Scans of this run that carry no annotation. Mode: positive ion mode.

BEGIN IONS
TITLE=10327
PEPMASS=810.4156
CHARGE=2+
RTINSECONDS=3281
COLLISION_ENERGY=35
736.609 100
680.082 51
801.795 27
737.625 20
1164.460 18
788.089 17
666.120 12
1165.517 11
723.033 9
681.128 9
1221.483 8
1065.424 7
802.587 7
1066.441 5
1222.581 5
789.008 5
793.383 5
994.396 4
722.386 4
727.955 4
1166.490 3
667.160 3
END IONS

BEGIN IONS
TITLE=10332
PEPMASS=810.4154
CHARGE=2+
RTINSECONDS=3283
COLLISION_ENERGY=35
736.313 100
737.085 98
679.813 48
680.504 47
1164.427 32
722.605 26
788.051 25
801.782 23
666.117 22
1165.475 18
1221.532 13
1065.398 12
1222.494 11
1066.490 9
789.089 8
793.325 8
994.404 8
738.014 8
681.444 7
667.128 7
727.711 7
1166.479 6
END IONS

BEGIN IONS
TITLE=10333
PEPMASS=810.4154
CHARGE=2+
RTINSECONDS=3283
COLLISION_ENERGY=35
737.105 100
736.339 95
679.908 51
680.557 46
802.059 42
1164.486 34
722.650 25
788.566 19
1165.480 18
665.863 15
1065.378 15
666.585 14
787.810 13
1221.602 13
801.395 10
793.070 10
1222.605 9
994.386 8
794.109 7
738.203 7
1166.505 7
681.659 6
END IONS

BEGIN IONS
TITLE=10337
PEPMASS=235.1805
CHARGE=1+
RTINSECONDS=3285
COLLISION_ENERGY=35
86.084 100
87.045 5
END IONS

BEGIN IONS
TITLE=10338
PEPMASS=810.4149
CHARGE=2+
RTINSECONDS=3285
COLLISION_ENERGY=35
736.607 100
680.051 48
1164.488 20
737.604 17
801.873 16
788.061 15
666.074 15
1165.529 13
722.631 11
681.073 11
1221.437 9
1222.456 7
793.530 6
1065.435 6
788.973 4
1166.413 4
994.395 4
1066.546 3
667.014 3
723.471 3
END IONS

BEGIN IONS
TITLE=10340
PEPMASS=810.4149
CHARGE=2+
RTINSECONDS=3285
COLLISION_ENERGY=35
736.697 100
802.452 48
680.537 45
737.494 34
801.798 23
679.884 22
1165.454 22
666.204 17
1164.438 16
722.730 16
788.179 15
1066.443 10
1222.465 9
789.018 7
1065.405 7
1166.468 7
1221.389 6
723.572 5
995.409 4
1223.467 4
793.948 4
994.462 4
END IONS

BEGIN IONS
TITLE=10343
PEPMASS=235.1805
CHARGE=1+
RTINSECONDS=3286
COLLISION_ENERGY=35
86.051 100
87.121 6
END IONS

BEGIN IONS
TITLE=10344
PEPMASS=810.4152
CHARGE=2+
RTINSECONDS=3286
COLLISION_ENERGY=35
736.331 100
737.149 91
680.495 52
679.814 45
1164.476 33
722.630 21
801.974 19
1165.498 19
788.604 16
666.495 15
1065.472 15
787.858 14
1221.492 12
665.806 11
793.685 8
1222.536 7
1066.478 7
681.537 6
1166.538 6
308.184 6
723.557 6
994.463 5
END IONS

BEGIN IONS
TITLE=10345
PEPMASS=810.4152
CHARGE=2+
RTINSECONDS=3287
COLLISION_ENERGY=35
737.135 100
736.394 95
680.110 77
802.053 51
1164.410 29
1165.438 21
666.179 19
722.602 19
1065.393 15
681.133 14
788.552 14
787.801 12
1221.565 11
1222.474 7
793.218 7
1166.568 7
994.404 7
723.582 6
1066.469 6
727.776 4
555.262 4
794.191 4
END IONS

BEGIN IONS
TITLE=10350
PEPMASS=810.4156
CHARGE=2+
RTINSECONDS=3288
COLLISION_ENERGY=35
737.113 100
736.337 98
680.107 88
1164.520 33
722.624 24
787.793 19
1165.425 17
802.005 17
788.548 16
1065.473 15
665.861 13
681.115 13
1221.461 13
666.538 12
793.159 11
1222.510 8
994.441 7
1166.447 6
727.792 6
1066.486 6
801.357 5
723.631 5
END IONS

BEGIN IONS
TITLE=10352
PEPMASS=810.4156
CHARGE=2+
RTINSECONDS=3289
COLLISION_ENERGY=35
737.045 100
680.220 70
736.351 51
801.860 46
802.518 37
1164.494 23
788.195 21
666.142 19
1165.510 19
722.978 13
680.973 12
1066.481 10
1065.441 10
1222.566 9
1221.490 8
722.315 7
1166.554 7
793.700 6
789.018 6
994.314 5
308.194 4
995.385 4
END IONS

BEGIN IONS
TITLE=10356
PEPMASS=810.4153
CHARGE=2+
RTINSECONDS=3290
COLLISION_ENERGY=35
736.589 100
680.515 36
679.841 27
737.564 23
1164.493 20
801.859 14
666.081 14
722.654 13
787.850 11
1165.522 11
788.592 10
1065.457 10
1221.456 8
793.247 7
1222.532 6
1166.468 5
1066.472 5
994.430 4
728.174 3
308.240 3
END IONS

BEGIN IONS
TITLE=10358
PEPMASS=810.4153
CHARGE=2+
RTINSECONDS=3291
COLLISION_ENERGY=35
736.768 100
680.205 55
802.651 33
737.567 26
801.924 26
1165.533 20
788.233 17
681.003 16
722.965 16
666.214 12
1164.451 12
1222.586 10
1066.478 9
1065.388 9
789.021 7
1221.457 6
1166.514 5
793.495 4
666.978 4
994.404 3
308.197 3
456.209 3
END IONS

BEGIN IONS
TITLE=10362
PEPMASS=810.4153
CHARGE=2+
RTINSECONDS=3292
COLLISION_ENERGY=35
736.355 100
737.067 89
680.097 81
1164.470 32
666.130 22
802.083 20
1165.564 18
681.060 18
1065.497 15
1221.488 14
788.529 13
722.464 13
787.885 12
723.088 9
793.197 9
1222.585 8
1166.519 7
801.360 7
1066.485 6
737.973 6
994.356 6
793.954 6
END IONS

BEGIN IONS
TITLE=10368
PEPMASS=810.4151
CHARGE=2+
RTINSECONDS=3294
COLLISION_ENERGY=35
737.140 100
736.369 93
680.089 85
1164.461 30
722.622 21
802.003 19
1165.460 18
681.102 16
666.615 15
787.862 15
788.559 14
1065.485 13
665.859 13
1221.595 12
793.502 10
1222.513 8
728.100 8
994.401 7
1066.468 7
801.394 6
723.619 5
1166.507 5
END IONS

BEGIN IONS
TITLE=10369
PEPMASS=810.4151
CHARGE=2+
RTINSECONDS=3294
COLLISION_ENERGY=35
736.420 100
737.054 97
680.584 50
801.808 48
679.796 47
1164.457 33
788.026 25
666.039 22
1165.472 19
1065.396 13
723.069 13
802.556 12
722.378 11
1221.445 11
738.000 9
793.287 9
789.098 8
1066.469 8
994.424 7
1166.484 7
1222.476 7
666.965 7
END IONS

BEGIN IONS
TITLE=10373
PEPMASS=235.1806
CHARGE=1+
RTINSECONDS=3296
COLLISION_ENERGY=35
86.055 100
87.092 5
END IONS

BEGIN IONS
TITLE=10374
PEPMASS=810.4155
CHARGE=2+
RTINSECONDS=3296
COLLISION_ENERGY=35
736.354 100
737.114 88
680.510 46
679.828 42
1164.436 32
801.698 21
1165.525 17
1221.531 17
787.902 16
666.540 15
665.919 15
1065.481 14
788.535 14
723.125 14
722.352 12
793.012 10
1222.578 9
727.788 8
1066.382 7
681.483 7
793.925 7
1166.511 6
END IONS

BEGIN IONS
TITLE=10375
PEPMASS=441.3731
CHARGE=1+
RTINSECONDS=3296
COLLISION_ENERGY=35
423.346 100
219.164 65
205.143 12
193.127 12
405.325 9
220.199 5
217.243 5
424.402 3
END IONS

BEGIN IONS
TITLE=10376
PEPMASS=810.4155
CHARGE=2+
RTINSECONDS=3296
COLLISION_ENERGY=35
737.081 100
802.290 49
680.181 49
736.405 26
788.511 20
681.030 19
1165.527 18
723.059 15
666.298 14
1164.493 12
803.037 8
1222.527 7
1066.485 7
1166.524 7
1065.560 6
793.638 6
801.615 6
722.412 5
1221.474 4
995.436 3
1223.558 3
END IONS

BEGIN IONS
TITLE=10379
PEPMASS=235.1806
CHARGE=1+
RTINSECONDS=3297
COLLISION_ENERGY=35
86.032 100
87.089 6
END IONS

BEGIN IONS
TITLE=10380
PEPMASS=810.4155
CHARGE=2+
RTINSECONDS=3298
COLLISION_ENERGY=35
736.358 100
737.041 90
680.077 87
1164.518 32
722.655 24
1165.465 19
681.104 17
802.078 17
1065.470 16
787.810 16
788.574 16
666.528 15
1221.494 13
801.464 12
793.086 11
665.858 11
1222.499 9
994.370 7
793.997 7
738.013 7
1166.457 6
1066.398 6
END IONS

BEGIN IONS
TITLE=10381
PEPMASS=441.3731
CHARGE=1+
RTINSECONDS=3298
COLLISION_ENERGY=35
423.321 100
219.192 68
193.167 12
205.190 12
405.348 10
220.230 5
424.349 3
END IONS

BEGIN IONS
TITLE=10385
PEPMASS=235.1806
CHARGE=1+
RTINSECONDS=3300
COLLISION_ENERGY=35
86.034 100
87.151 6
END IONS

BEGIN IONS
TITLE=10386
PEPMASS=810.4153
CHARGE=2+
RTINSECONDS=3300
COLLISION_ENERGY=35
736.595 100
679.811 27
680.515 25
737.589 18
1164.488 18
788.171 16
722.811 15
666.116 12
801.826 12
1165.514 11
1065.453 8
1221.543 7
793.189 6
1222.530 5
1066.459 5
1166.428 5
994.355 4
727.672 3
794.089 3
END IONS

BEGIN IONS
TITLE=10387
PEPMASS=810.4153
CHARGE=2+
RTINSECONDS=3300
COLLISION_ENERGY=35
736.987 100
802.369 51
680.496 44
1165.537 22
736.327 19
788.511 19
723.044 15
679.786 14
666.250 13
1164.515 11
1222.573 9
1066.514 8
793.697 6
1065.624 6
1166.531 6
1221.569 6
737.997 6
801.613 5
995.384 5
666.873 4
722.345 4
994.320 3
END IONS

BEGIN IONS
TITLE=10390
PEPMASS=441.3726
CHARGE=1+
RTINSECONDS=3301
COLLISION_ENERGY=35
423.289 100
219.189 65
193.187 12
205.238 12
405.340 10
220.205 7
217.135 5
424.405 5
END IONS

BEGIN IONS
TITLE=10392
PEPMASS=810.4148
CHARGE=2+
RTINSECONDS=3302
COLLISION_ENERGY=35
736.616 100
680.518 29
679.807 29
1164.424 17
737.592 15
788.108 15
666.102 14
1165.514 12
801.718 11
1221.555 9
1065.497 8
723.094 7
793.693 6
1222.655 6
722.369 6
994.412 5
727.722 4
789.107 4
1066.500 4
1166.561 3
END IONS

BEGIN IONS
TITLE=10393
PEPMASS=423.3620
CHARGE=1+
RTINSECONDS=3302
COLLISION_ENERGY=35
405.360 100
243.200 18
219.174 13
229.240 11
269.233 10
217.145 8
283.261 8
285.241 7
193.111 7
245.251 6
201.236 6
231.185 5
267.311 5
313.292 5
295.234 4
271.324 4
381.396 4
187.192 4
205.151 3
161.164 3
281.292 3
215.168 3
END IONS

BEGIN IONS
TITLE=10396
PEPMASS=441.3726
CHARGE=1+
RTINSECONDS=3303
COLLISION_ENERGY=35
423.304 100
219.145 66
193.144 14
205.172 11
405.318 9
220.204 6
217.214 5
424.432 3
413.391 3
END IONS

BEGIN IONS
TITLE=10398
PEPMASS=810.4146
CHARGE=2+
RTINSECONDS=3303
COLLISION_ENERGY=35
736.554 100
680.033 51
737.549 19
1164.441 18
788.048 15
1165.491 13
722.597 13
801.701 12
681.076 11
1065.449 9
665.904 7
1221.459 7
666.545 7
793.286 6
1066.480 5
1222.543 5
728.152 5
994.438 5
1166.475 4
789.038 4
723.581 3
END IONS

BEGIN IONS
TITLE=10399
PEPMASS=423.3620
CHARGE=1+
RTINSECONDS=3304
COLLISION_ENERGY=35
405.380 100
243.263 18
219.186 13
269.315 10
285.262 9
229.149 8
283.242 7
193.115 7
175.149 7
245.209 6
217.252 6
231.255 6
201.193 6
267.260 6
295.234 4
313.219 4
187.168 4
271.277 3
281.345 3
203.251 3
END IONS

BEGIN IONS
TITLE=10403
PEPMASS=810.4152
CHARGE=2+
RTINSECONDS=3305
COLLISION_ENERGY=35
736.587 100
679.843 31
737.523 21
1164.469 21
680.451 17
788.117 15
801.841 15
722.649 14
666.100 13
1165.515 12
1065.493 9
681.088 9
1221.495 7
793.255 6
1222.563 5
994.348 5
1166.537 4
727.721 4
789.081 4
1066.435 4
794.103 4
667.192 3
END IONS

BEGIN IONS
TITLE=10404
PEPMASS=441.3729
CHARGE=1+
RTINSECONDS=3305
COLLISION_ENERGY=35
219.138 100
424.413 54
220.246 51
193.135 30
205.148 17
423.353 17
194.233 13
406.362 9
206.209 5
217.215 5
405.423 4
201.042 4
END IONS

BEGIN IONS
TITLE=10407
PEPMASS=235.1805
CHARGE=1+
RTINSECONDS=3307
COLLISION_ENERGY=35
86.068 100
87.045 5
END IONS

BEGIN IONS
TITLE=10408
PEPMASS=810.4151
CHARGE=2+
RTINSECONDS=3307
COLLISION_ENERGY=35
737.049 100
736.382 95
680.051 93
1164.438 34
801.818 30
666.074 26
722.641 23
1165.540 19
681.018 19
787.912 19
1065.444 16
1221.492 13
788.551 12
793.076 9
994.345 9
1222.469 8
1066.476 8
1166.470 8
738.016 7
723.562 6
793.991 5
1223.534 5
END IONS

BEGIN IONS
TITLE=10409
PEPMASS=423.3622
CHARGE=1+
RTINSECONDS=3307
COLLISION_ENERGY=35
405.335 100
243.202 17
219.201 14
269.324 9
217.176 8
229.285 8
175.146 7
285.210 7
193.179 7
267.215 7
283.334 6
231.213 6
201.209 5
313.319 5
203.253 4
257.324 4
271.221 4
295.242 3
281.342 3
191.244 3
381.309 3
END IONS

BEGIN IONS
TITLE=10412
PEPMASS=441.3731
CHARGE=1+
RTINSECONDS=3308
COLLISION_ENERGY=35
423.307 100
219.205 69
193.104 13
205.246 12
405.383 8
217.152 5
220.255 4
424.425 3
413.343 3
END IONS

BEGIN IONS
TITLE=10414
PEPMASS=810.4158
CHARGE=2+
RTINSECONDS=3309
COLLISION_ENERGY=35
736.615 100
679.914 28
680.554 27
1164.481 19
737.597 15
666.071 14
722.600 12
801.785 11
787.896 9
1165.499 9
1221.501 8
788.683 8
1065.431 8
793.154 6
727.956 5
1166.573 4
723.562 4
1222.552 4
994.378 4
794.071 4
1066.474 4
END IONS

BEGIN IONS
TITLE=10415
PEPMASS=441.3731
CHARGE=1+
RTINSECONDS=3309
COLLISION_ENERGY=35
219.127 100
424.495 94
220.234 68
193.171 30
423.800 29
406.439 20
205.218 17
194.167 15
398.227 4
177.215 3
201.177 3
END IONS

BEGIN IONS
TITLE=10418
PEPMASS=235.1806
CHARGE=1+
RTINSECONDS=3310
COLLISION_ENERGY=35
86.048 100
87.069 7
END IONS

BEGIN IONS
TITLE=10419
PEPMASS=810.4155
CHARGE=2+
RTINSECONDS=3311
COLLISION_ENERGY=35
736.569 100
680.504 31
679.858 26
1164.410 19
737.582 18
801.892 17
1165.501 13
722.614 11
788.586 9
1221.493 9
787.823 9
666.620 8
665.813 8
1065.422 7
1222.515 5
1066.561 5
793.170 5
727.808 5
994.484 4
723.499 4
1166.530 3
793.892 3
END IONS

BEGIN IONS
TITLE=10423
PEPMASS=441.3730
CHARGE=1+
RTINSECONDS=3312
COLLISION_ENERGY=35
423.294 100
219.128 70
193.175 13
205.260 12
405.416 10
220.261 6
424.312 5
217.203 4
413.331 3
END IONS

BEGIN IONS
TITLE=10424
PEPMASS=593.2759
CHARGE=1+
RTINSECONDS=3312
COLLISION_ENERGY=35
533.338 100
534.345 35
565.320 4
END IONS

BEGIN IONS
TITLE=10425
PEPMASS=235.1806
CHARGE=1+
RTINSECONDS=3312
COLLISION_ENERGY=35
86.068 100
87.065 6
END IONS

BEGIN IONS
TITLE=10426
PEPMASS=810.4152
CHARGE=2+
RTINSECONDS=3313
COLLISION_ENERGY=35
736.354 100
737.019 86
801.953 79
679.898 63
680.523 43
1164.442 35
666.076 28
722.590 27
1165.479 20
1065.512 15
1221.531 15
788.492 14
787.801 14
1222.504 11
793.137 10
994.449 9
1066.461 7
1166.606 5
308.195 5
727.714 5
538.264 4
793.983 4
END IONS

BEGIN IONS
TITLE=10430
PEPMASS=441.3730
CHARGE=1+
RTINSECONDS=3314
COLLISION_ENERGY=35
423.297 100
219.203 66
193.231 13
205.235 11
405.381 8
220.276 5
424.309 5
217.234 4
END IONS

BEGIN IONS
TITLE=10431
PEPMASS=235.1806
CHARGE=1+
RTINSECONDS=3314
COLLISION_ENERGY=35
86.072 100
87.143 7
END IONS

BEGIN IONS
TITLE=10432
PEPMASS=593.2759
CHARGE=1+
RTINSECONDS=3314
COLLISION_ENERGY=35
533.342 100
534.289 78
535.264 6
565.286 4
END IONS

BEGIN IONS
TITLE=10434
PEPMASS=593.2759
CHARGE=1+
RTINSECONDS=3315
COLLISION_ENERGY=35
533.318 100
534.319 34
565.223 3
END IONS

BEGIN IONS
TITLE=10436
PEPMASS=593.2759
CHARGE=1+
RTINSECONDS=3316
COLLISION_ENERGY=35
533.318 100
534.295 36
535.271 7
END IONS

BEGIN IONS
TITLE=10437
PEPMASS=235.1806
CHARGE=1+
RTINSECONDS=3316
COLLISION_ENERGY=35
86.077 100
87.130 6
END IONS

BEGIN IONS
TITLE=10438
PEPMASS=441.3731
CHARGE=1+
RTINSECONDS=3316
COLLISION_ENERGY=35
423.312 100
219.175 89
193.135 21
405.370 14
205.251 13
217.218 6
413.392 5
175.154 4
287.239 4
END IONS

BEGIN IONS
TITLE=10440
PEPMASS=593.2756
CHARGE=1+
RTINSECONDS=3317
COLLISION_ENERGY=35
533.364 100
534.336 29
565.316 3
END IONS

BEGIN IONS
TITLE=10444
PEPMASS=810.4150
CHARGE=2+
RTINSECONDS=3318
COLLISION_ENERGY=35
736.636 100
679.821 33
801.836 29
680.530 24
1164.447 22
722.659 14
1165.503 12
787.778 9
1221.440 9
788.502 8
1065.441 8
802.501 7
665.818 7
666.574 6
1222.585 5
994.379 5
1066.496 5
END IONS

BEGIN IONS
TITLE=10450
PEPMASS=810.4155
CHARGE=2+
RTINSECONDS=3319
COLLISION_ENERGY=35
736.353 100
737.045 88
679.864 61
801.781 56
680.477 41
1164.463 41
666.044 32
802.427 21
788.521 19
1221.552 17
722.396 17
787.803 16
1065.467 16
1165.497 14
723.150 12
1222.532 10
994.381 9
728.634 7
1066.454 6
1166.528 6
308.217 5
727.766 5
END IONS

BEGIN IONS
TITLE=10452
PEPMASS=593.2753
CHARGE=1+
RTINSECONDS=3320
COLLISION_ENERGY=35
533.351 100
534.308 34
565.348 4
END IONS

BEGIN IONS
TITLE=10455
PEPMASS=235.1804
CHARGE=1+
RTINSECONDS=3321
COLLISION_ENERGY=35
86.045 100
87.077 5
END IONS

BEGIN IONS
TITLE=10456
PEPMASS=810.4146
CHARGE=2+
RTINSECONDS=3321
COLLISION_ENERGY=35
736.593 100
680.061 55
802.047 39
1164.466 22
666.074 15
1165.475 13
1065.442 10
788.541 10
1221.509 9
722.325 9
787.891 9
737.454 8
723.042 7
801.423 7
793.331 6
1222.589 5
1066.414 5
681.045 4
994.393 4
995.398 3
END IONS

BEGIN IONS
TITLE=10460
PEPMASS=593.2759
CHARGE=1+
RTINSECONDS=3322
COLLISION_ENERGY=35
533.328 100
534.316 36
535.298 7
565.260 3
END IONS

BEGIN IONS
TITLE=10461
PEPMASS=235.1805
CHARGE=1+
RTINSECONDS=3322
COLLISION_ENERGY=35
86.075 100
87.070 6
END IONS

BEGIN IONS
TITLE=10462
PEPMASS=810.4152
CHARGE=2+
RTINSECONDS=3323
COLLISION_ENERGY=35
736.386 100
680.046 87
736.993 72
801.813 52
1164.452 36
788.072 27
722.633 24
1165.513 16
802.520 14
1221.502 14
665.863 13
1065.470 12
666.597 10
793.196 10
1222.617 9
681.064 8
994.371 8
1066.411 6
1166.536 5
308.189 5
439.243 4
727.609 4
END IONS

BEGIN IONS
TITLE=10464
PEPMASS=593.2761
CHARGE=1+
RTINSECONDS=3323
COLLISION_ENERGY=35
533.325 100
534.298 35
565.284 4
END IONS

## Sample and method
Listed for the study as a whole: Jatropha curcas, blank sample
Acquired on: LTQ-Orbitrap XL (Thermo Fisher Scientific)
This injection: tissue: fruit; dev stage: stage 1 (female flower-buds); organism: Jatropha curcas; isolate: KDRI2022_SE15_JC0001
Project: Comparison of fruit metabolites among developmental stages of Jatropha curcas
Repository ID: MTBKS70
